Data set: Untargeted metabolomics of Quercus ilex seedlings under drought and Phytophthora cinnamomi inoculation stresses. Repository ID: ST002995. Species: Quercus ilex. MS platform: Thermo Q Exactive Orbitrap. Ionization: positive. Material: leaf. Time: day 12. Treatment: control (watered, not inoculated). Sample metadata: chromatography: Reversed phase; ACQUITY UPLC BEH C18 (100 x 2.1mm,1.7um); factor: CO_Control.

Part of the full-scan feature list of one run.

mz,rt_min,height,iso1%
319.0177,0.44,6.9e6,-
358.8341,0.44,6.6e6,-
402.9789,0.44,5.3e6,-
387.0049,0.44,5.3e6,-
326.8863,0.44,4.9e6,-
253.0284,0.44,4.6e6,-
303.0439,0.44,3.8e6,-
196.0479,0.44,2.6e6,-
194.0324,0.44,2.0e6,-
218.0422,0.44,2.0e6,-
371.2118,0.44,1.5e6,-
196.8776,0.45,4.4e6,-
208.9722,0.45,4.2e6,-
271.0396,0.45,2.6e6,-
212.8514,0.45,2.4e6,-
112.8955,0.45,8.3e6,-
249.0450,0.45,7.1e6,-
233.0503,0.45,6.5e6,-
174.8956,0.45,6.2e6,-
192.9983,0.45,4.0e6,-
158.9216,0.45,3.8e6,-
180.9035,0.45,2.2e6,-
176.1160,0.46,1.4e7,5
155.0424,0.46,1.0e7,-
171.0163,0.46,9.2e6,-
274.0891,0.46,6.8e6,-
70.0649,0.46,3.1e6,-
309.0578,0.46,2.9e6,-
236.1488,0.46,1.8e6,-
174.0268,0.46,1.6e6,-
279.0472,0.47,1.4e7,-
263.0731,0.47,1.1e7,-
189.0365,0.47,8.3e6,-
221.0417,0.47,8.2e6,-
122.0809,0.47,7.0e6,-
321.1398,0.47,5.7e6,-
277.1502,0.47,4.3e6,-
258.1444,0.47,4.3e6,-
205.0105,0.47,4.0e6,-
235.0209,0.47,3.7e6,-
158.0921,0.47,3.5e6,-
110.0710,0.47,3.1e6,-
307.1608,0.47,3.0e6,-
293.0839,0.47,2.6e6,-
224.1124,0.47,2.1e6,-
152.0914,0.47,1.7e6,-
318.1291,0.47,1.5e6,-
181.0702,0.47,1.0e7,-
455.1153,0.47,8.3e6,-
270.1178,0.47,8.2e6,-
289.1025,0.47,7.1e6,-
439.1413,0.47,6.5e6,-
304.1499,0.47,5.4e6,-
275.1232,0.47,5.0e6,-
213.0964,0.47,4.5e6,-
254.1229,0.47,4.5e6,-
261.0577,0.47,4.3e6,-
425.1047,0.47,4.2e6,-
250.1644,0.47,4.2e6,-
74.0598,0.47,3.9e6,-
277.0316,0.47,3.9e6,-
474.1809,0.47,3.7e6,-
345.1385,0.47,2.6e6,-
87.0551,0.47,2.5e6,-
86.0598,0.47,2.5e6,-
543.1313,0.47,2.5e6,-
256.1019,0.47,2.4e6,-
691.2264,0.47,2.3e6,-
88.0391,0.47,2.2e6,-
343.1229,0.47,2.2e6,-
446.1862,0.47,1.8e6,-
337.1102,0.48,1.2e7,-
225.1076,0.48,1.1e7,-
164.0914,0.48,1.1e7,-
176.1026,0.48,1.0e7,-
183.0860,0.48,9.5e6,-
84.0441,0.48,8.5e6,-
360.1493,0.48,8.2e6,-
202.0706,0.48,8.1e6,-
353.0837,0.48,8.0e6,-
295.1131,0.48,7.6e6,-
252.1073,0.48,6.8e6,-
81.0333,0.48,6.7e6,-
73.0282,0.48,6.4e6,-
141.0655,0.48,6.4e6,-
309.1288,0.48,6.3e6,-
490.1754,0.48,5.8e6,-
289.0913,0.48,5.7e6,-
159.0761,0.48,5.6e6,-
344.1545,0.48,4.0e6,-
266.1229,0.48,3.9e6,-
225.0153,0.48,3.7e6,-
125.0594,0.48,3.5e6,-
462.1808,0.48,3.4e6,-
300.1285,0.48,3.3e6,-
234.0967,0.48,3.2e6,-
268.1022,0.48,3.1e6,-
292.1022,0.48,3.0e6,-
527.1569,0.48,2.9e6,-
223.0807,0.48,2.9e6,-
223.0919,0.48,2.9e6,-
342.1389,0.48,2.8e6,-
221.1127,0.48,2.6e6,-
285.0633,0.48,2.5e6,-
335.0942,0.48,2.5e6,-
91.0388,0.48,2.3e6,-
194.1019,0.48,2.3e6,-
177.0613,0.48,2.2e6,-
247.1396,0.48,1.7e6,-
460.1653,0.48,1.5e6,-
167.0335,0.48,1.5e6,-
275.1342,0.48,1.5e6,-
305.1338,0.48,1.4e7,-
192.0862,0.48,1.4e7,10
277.0890,0.48,1.1e7,-
87.0438,0.48,1.1e7,-
113.0707,0.48,1.1e7,-
153.0754,0.48,1.1e7,-
124.0390,0.48,1.1e7,-
176.0914,0.48,1.0e7,-
395.1152,0.48,9.8e6,-
286.1127,0.48,8.0e6,-
159.0285,0.48,7.6e6,-
132.0764,0.48,7.3e6,-
257.1126,0.48,6.5e6,-
113.0230,0.48,6.2e6,-
255.0970,0.48,6.2e6,-
141.0179,0.48,6.1e6,-
128.0703,0.48,5.3e6,-
105.0544,0.48,5.0e6,-
264.1072,0.48,4.9e6,-
307.0998,0.48,4.8e6,-
272.1122,0.48,4.3e6,-
110.0598,0.48,3.7e6,-
123.0550,0.48,3.5e6,-
250.0916,0.48,3.3e6,-
123.0649,0.48,3.1e6,-
432.1702,0.48,3.1e6,-
144.0653,0.48,2.9e6,-
255.1069,0.48,2.9e6,-
269.0862,0.48,2.8e6,-
141.0543,0.48,2.7e6,-
178.0707,0.48,2.6e6,-
423.0890,0.48,2.6e6,-
273.0634,0.48,2.6e6,-
185.0445,0.48,2.5e6,-
280.1022,0.48,2.4e6,-
169.0492,0.48,1.9e6,-
197.0918,0.48,1.5e6,-
253.1025,0.49,1.1e7,-
115.0387,0.49,1.1e7,-
264.0709,0.49,1.0e7,11
272.0872,0.49,9.6e6,-
357.1384,0.49,8.9e6,-
93.0544,0.49,8.6e6,-
149.0442,0.49,7.2e6,-
205.0815,0.49,5.3e6,-
174.0393,0.49,5.3e6,-
296.1335,0.49,4.3e6,-
257.0686,0.49,3.4e6,-
287.0788,0.49,3.3e6,-
322.1420,0.49,3.1e6,-
161.0917,0.49,2.5e6,-
355.1230,0.49,2.4e6,-
179.0546,0.49,2.3e6,-
75.0439,0.49,2.1e6,-
312.1287,0.49,1.9e6,-
210.0392,0.49,1.7e6,-
372.1494,0.49,1.5e6,-
112.0472,0.49,1.0e7,-
229.0814,0.49,9.3e6,-
385.1333,0.49,9.2e6,-
308.1336,0.49,7.5e6,-
131.1176,0.49,5.8e6,-
103.0387,0.49,4.6e6,-
349.1711,0.49,4.3e6,-
270.1080,0.49,3.4e6,-
186.0758,0.49,3.1e6,-
199.0706,0.49,2.5e6,-
90.0911,0.49,1.9e6,-
396.1491,0.49,1.6e6,-
189.1231,0.49,1.6e6,-
326.1441,0.49,1.6e6,-
177.0390,0.49,1.6e6,-
201.0865,0.49,1.5e6,-
256.0811,0.50,1.3e7,12
306.0927,0.50,1.2e7,-
300.1549,0.50,9.0e6,-
112.0867,0.50,8.8e6,-
150.0772,0.50,8.1e6,-
259.1284,0.50,8.0e6,-
205.1179,0.50,7.6e6,-
278.1229,0.50,6.6e6,-
167.0910,0.50,6.4e6,-
162.1233,0.50,5.7e6,-
199.0632,0.50,5.2e6,-
244.0924,0.50,4.9e6,-
217.1291,0.50,4.6e6,-
174.1122,0.50,4.5e6,-
232.1175,0.50,4.5e6,-
215.1387,0.50,4.4e6,-
194.1173,0.50,4.4e6,-
198.0757,0.50,3.8e6,-
74.0962,0.50,3.5e6,-
194.1384,0.50,3.4e6,-
86.0962,0.50,3.2e6,-
867.2117,0.50,3.1e6,53
190.1070,0.50,3.0e6,-
172.1188,0.50,2.9e6,-
176.1277,0.50,2.8e6,-
178.1070,0.50,2.8e6,-
242.1017,0.50,2.8e6,-
189.0501,0.50,2.7e6,-
314.0914,0.50,2.4e6,-
158.1173,0.50,2.4e6,-
359.1000,0.50,2.3e6,-
125.0707,0.50,2.3e6,-
335.0391,0.50,2.3e6,-
114.0912,0.50,2.2e6,-
124.0755,0.50,2.0e6,-
124.0867,0.50,1.9e6,-
84.0806,0.50,1.7e6,-
219.1335,0.50,1.6e6,-
172.0965,0.50,1.6e6,-
87.0074,0.50,1.5e6,-
168.0653,0.50,1.4e6,-
117.0543,0.50,1.3e7,8
149.0805,0.50,1.0e7,-
113.0594,0.50,9.6e6,-
133.0493,0.50,6.7e6,-
497.0917,0.50,5.4e6,28
220.1175,0.50,5.4e6,-
143.0700,0.50,5.1e6,-
156.0652,0.50,5.0e6,-
218.1019,0.50,4.7e6,-
197.0475,0.50,4.7e6,-
93.0333,0.50,4.1e6,-
202.1070,0.50,3.7e6,-
134.0598,0.50,3.3e6,-
465.0656,0.50,3.2e6,-
299.1332,0.50,3.2e6,-
162.1121,0.50,2.7e6,-
109.0646,0.50,2.6e6,-
181.0525,0.50,2.5e6,-
192.0499,0.50,2.5e6,-
303.0129,0.50,2.4e6,-
227.0579,0.50,2.4e6,-
182.0807,0.50,2.3e6,-
158.1536,0.50,2.3e6,-
219.0970,0.50,2.0e6,-
142.0860,0.50,1.8e6,-
176.0551,0.50,1.8e6,-
328.1240,0.50,1.8e6,-
483.0761,0.50,1.6e6,-
607.2073,0.50,1.6e6,-
167.0369,0.50,1.6e6,-
108.0805,0.50,1.5e6,-
248.1124,0.50,1.4e6,-
183.0682,0.51,7.9e6,-
241.0736,0.51,7.7e6,-
162.0757,0.51,7.0e6,-
171.0649,0.51,4.1e6,-
153.0543,0.51,3.1e6,-
125.0231,0.51,2.9e6,-
265.0912,0.51,2.1e6,-
119.0335,0.51,1.9e6,-
238.0917,0.51,1.9e6,-
161.0441,0.51,1.8e6,-
293.0982,0.51,1.6e6,-
935.0773,0.51,1.5e6,-
291.0838,0.51,1.2e7,12
289.0684,0.51,3.4e6,-
263.0883,0.51,3.1e6,-
71.0489,0.51,2.5e6,-
307.0800,0.51,2.4e6,-
153.0577,0.51,1.7e6,-
173.0553,0.52,8.1e6,-
131.0101,0.52,3.6e6,-
123.0472,0.52,2.1e6,-
226.1281,0.52,1.8e6,-
253.0232,0.52,1.8e6,-
280.1386,0.52,9.0e6,12
158.0809,0.52,4.7e6,-
172.0601,0.52,3.3e6,-
79.0210,0.52,3.0e6,-
262.1280,0.52,2.1e6,-
649.2176,0.52,2.0e6,-
416.2120,0.52,1.6e6,-
290.1343,0.52,1.5e6,-
188.0914,0.53,8.6e6,-
72.0806,0.53,8.4e6,-
310.1491,0.53,7.4e6,12
113.0343,0.53,5.7e6,-
211.0633,0.53,3.1e6,-
160.0601,0.53,2.8e6,-
274.0917,0.53,2.7e6,-
206.0655,0.53,2.3e6,-
328.1597,0.53,2.2e6,-
245.0763,0.53,2.2e6,-
407.1153,0.53,1.1e7,14
238.1280,0.53,6.3e6,10
298.1492,0.53,4.4e6,14
370.1701,0.53,3.3e6,-
275.0734,0.54,1.4e7,9
270.1179,0.54,9.9e6,9
340.1233,0.54,4.2e6,20
200.0550,0.54,2.6e6,-
177.0058,0.54,1.5e6,-
189.0727,0.54,2.5e6,-
159.0624,0.55,1.2e7,6
345.0790,0.55,3.8e6,16
305.0842,0.55,3.6e6,-
291.9871,0.55,1.9e6,-
173.0415,0.57,1.9e6,-
157.0104,0.58,8.9e6,4
89.0595,0.58,8.7e6,5
107.0701,0.58,1.8e6,-
124.0392,0.60,9.3e6,7
321.1151,0.60,8.7e6,12
316.1598,0.60,2.5e6,13
102.1276,0.64,4.4e6,7
123.0551,0.64,3.7e6,-
185.0415,0.64,1.9e6,-
229.1544,0.65,1.1e7,12
300.1551,0.65,1.7e6,15
500.1028,0.66,2.0e6,-
143.0677,0.66,6.8e6,6
99.0439,0.67,2.4e6,-
222.0605,0.67,2.2e6,14
121.0857,0.67,1.8e6,-
227.0158,0.67,1.6e6,-
140.0704,0.67,1.5e6,-
85.0646,0.67,7.4e6,-
103.0752,0.67,3.5e6,-
150.0773,0.68,3.2e6,8
193.0341,0.69,2.6e6,-
129.0180,0.69,7.7e6,-
241.1543,0.69,3.5e6,-
291.9509,0.69,2.6e6,-
111.0075,0.69,2.1e6,-
139.0024,0.70,4.9e6,-
147.0286,0.70,4.4e6,-
210.0606,0.70,7.4e6,-
175.0234,0.70,3.8e6,-
157.0130,0.70,1.9e6,-
145.0493,0.71,6.0e6,-
152.0704,0.71,5.8e6,-
261.0367,0.72,3.0e6,7
191.0215,0.72,1.6e6,-
130.0497,0.76,8.6e6,6
101.0232,0.79,3.0e6,-
240.1438,0.80,6.7e6,10
177.0755,0.80,4.5e6,9
195.0861,0.80,4.2e6,8
212.1126,0.80,1.9e6,-
411.1468,0.80,1.8e6,-
184.0605,0.80,1.7e6,-
136.0755,0.82,5.2e6,-
165.0544,0.83,6.0e6,12
123.0438,0.83,2.5e6,7
147.0438,0.83,1.6e6,-
298.0918,0.83,1.5e6,-
207.0861,0.85,2.8e6,11
140.0704,0.85,1.5e6,-
138.0912,0.86,5.9e6,10
229.0679,0.86,2.9e6,10
237.0730,0.86,1.9e6,12
231.0836,0.87,8.3e6,9
226.1282,0.87,3.2e6,9
169.0467,0.90,4.5e6,7
221.0918,0.91,2.0e6,-
186.0758,0.92,2.1e6,10
143.0337,0.93,3.3e6,8
141.9584,0.94,2.1e6,-
314.1442,0.96,2.1e6,12
268.1037,0.96,1.7e6,-
319.0996,0.96,3.4e6,13
171.0260,0.96,1.4e6,-
286.0918,0.98,5.3e6,-
102.9701,0.98,1.8e6,-
129.0180,0.99,3.3e6,7
161.0110,0.99,1.0e7,-
157.0494,0.99,3.0e6,-
151.0388,0.99,2.0e6,8
163.0080,1.00,3.2e6,-
202.0707,1.02,3.2e6,-
342.1155,1.02,2.2e6,16
649.2179,1.02,1.7e6,25
133.1050,1.04,9.3e6,2
302.0867,1.05,4.3e6,14
170.0809,1.05,3.2e6,-
152.0564,1.05,2.6e6,-
284.0986,1.06,5.1e6,10
212.0915,1.06,1.6e6,12
129.0544,1.07,9.8e6,-
73.0646,1.07,2.4e6,-
102.9701,1.07,1.9e6,-
137.0595,1.07,3.9e6,9
237.0730,1.07,3.0e6,13
179.0700,1.08,5.6e6,11
